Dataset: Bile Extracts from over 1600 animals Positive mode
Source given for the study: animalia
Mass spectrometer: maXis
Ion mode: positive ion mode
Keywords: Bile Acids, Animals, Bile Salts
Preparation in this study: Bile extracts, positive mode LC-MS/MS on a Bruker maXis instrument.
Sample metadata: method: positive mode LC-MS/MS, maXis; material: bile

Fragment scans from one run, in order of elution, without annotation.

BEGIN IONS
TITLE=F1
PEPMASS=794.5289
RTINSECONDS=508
794.532 8
792.573 3
740.496 6
739.488 62
738.481 13
737.472 43
736.465 8
735.459 27
616.499 9
615.494 85
614.486 18
613.477 65
612.469 16
611.464 41
606.556 3
575.501 5
483.247 3
415.220 2
313.275 3
185.077 6
184.073 100
146.981 20
END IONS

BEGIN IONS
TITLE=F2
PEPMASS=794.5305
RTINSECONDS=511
740.492 5
739.485 41
738.477 23
737.474 69
736.459 7
735.458 18
616.502 8
615.496 64
614.481 32
613.480 100
612.471 10
611.465 29
591.505 2
575.503 3
483.248 2
481.233 2
441.234 2
415.223 2
185.075 4
184.073 76
164.010 2
146.981 20
END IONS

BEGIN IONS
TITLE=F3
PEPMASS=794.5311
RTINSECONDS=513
794.534 5
740.492 3
739.488 37
738.478 26
737.472 72
736.462 7
735.453 15
616.493 7
615.494 54
614.483 33
613.479 100
612.467 8
611.466 25
606.550 2
575.498 3
481.229 2
441.238 2
313.275 2
186.079 2
185.077 4
184.073 70
146.981 18
END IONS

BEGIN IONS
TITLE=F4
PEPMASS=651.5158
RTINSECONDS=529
651.518 100
649.502 36
648.570 3
648.494 5
648.465 4
548.408 3
484.306 3
395.266 4
377.278 3
339.241 11
313.279 3
312.240 3
311.282 3
302.185 3
269.133 4
251.136 4
222.120 4
184.072 15
179.112 3
165.081 3
156.093 3
135.004 3
END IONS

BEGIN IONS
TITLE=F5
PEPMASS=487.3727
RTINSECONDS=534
487.373 100
485.488 2
484.488 4
473.359 1
457.353 4
456.349 26
455.346 81
END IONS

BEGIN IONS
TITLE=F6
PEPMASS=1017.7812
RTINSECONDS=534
831.622 1
824.578 1
812.613 1
810.609 2
725.564 2
556.375 2
555.388 10
554.390 35
553.390 100
488.380 7
488.292 1
487.374 30
487.232 2
455.345 3
354.202 1
315.179 4
314.180 7
313.179 59
263.201 3
184.074 3
END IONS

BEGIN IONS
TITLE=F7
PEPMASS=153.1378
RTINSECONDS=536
153.136 100
125.107 10
112.098 4
111.091 7
96.080 5
END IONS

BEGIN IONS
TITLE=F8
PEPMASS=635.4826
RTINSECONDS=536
635.474 100
633.479 43
633.405 20
632.554 12
632.474 16
569.387 13
568.449 6
379.250 20
377.247 7
361.281 6
324.223 7
323.210 31
317.200 7
313.273 10
311.290 29
311.258 10
295.194 8
283.265 27
250.159 7
236.124 15
226.955 8
184.066 8
END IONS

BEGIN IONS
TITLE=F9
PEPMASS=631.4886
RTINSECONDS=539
631.492 100
629.469 11
629.424 8
629.359 6
628.495 4
461.272 5
377.229 3
376.219 3
375.249 3
353.288 3
351.248 7
349.241 9
349.197 7
321.236 4
319.220 5
303.147 4
264.266 8
241.152 3
226.944 4
204.109 3
184.077 6
178.099 3
END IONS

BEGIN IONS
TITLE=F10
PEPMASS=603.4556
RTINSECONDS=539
601.532 86
601.474 100
601.447 93
601.370 19
601.291 18
600.477 24
600.430 19
600.298 17
573.407 19
467.344 22
375.258 18
349.230 34
347.210 27
335.203 24
320.229 19
319.225 33
313.182 19
291.189 34
275.191 16
140.073 21
135.004 22
113.070 19
END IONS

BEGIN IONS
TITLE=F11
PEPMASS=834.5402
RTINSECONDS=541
834.535 32
832.582 10
778.641 8
778.589 7
777.472 12
776.468 22
775.466 22
771.479 8
740.487 22
739.489 46
739.386 7
652.484 9
651.473 14
649.509 7
616.496 22
615.498 70
615.430 13
226.948 11
184.074 100
158.963 12
146.980 33
123.122 7
END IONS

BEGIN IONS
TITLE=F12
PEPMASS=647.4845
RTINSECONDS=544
647.489 100
645.581 8
645.496 18
645.446 13
644.488 8
644.441 5
579.409 5
578.482 6
531.336 6
444.994 5
391.248 9
364.204 5
361.237 5
351.274 5
337.232 7
336.229 7
335.217 21
266.180 8
223.126 5
184.069 6
166.055 5
139.040 5
END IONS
